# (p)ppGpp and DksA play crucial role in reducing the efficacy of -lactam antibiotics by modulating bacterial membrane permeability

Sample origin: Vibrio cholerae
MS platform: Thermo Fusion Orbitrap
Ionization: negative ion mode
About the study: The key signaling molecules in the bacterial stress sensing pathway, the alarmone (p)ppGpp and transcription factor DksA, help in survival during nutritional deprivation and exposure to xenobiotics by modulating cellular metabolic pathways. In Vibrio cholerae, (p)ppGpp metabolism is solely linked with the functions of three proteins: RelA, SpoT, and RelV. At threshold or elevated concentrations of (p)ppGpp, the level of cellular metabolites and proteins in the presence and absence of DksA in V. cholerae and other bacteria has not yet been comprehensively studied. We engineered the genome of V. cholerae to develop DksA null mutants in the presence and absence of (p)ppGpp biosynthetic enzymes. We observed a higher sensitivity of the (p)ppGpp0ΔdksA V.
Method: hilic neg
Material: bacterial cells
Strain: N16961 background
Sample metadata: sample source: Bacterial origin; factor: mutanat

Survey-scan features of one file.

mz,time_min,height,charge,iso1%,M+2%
385.1014,0.91,1.7e4,-,-,-
699.4972,0.91,7.9e3,-,-,-
309.1536,0.94,5.2e4,-,-,-
730.5037,0.94,4.0e4,-,-,-
303.2001,0.94,3.7e4,-,-,-
335.1900,0.94,3.2e4,-,-,-
283.1373,0.94,1.9e4,-,-,-
733.5031,0.97,5.2e4,1,40,-
731.4869,0.97,4.5e4,-,-,-
817.4642,0.97,4.2e4,-,-,-
715.4560,0.97,3.0e4,-,-,-
843.4801,0.97,2.6e4,-,-,-
771.5179,0.97,1.7e4,-,-,-
761.4974,1.00,4.9e4,-,-,-
705.4721,1.00,4.1e4,-,-,-
733.4661,1.00,3.8e4,-,-,-
195.1391,1.03,2.7e4,-,-,-
845.6586,1.03,1.3e4,-,-,-
233.1547,1.05,5.6e4,-,-,-
205.1598,1.05,5.2e4,-,-,-
269.1395,1.05,4.1e4,-,-,-
221.1548,1.05,3.0e4,-,-,-
617.2224,1.05,1.9e4,-,-,-
297.0474,1.11,4.9e4,-,-,-
309.1703,1.11,4.8e4,-,-,-
211.1340,1.11,3.5e4,-,-,-
287.2229,1.11,3.3e4,-,-,-
185.1547,1.11,2.7e4,-,-,-
313.2387,1.11,2.7e4,-,-,-
152.0352,1.14,4.6e4,-,-,-
163.0399,1.14,4.2e4,-,-,-
224.0281,1.14,3.6e4,-,-,-
395.2437,1.14,2.9e4,-,-,-
158.0610,1.14,2.6e4,-,-,-
192.0666,1.14,2.4e4,-,-,-
225.1497,1.14,2.2e4,-,-,-
118.9180,1.14,1.5e4,-,-,-
177.0920,1.14,1.2e4,-,-,-
183.1026,1.17,5.6e4,-,-,-
182.0458,1.17,3.8e4,-,-,-
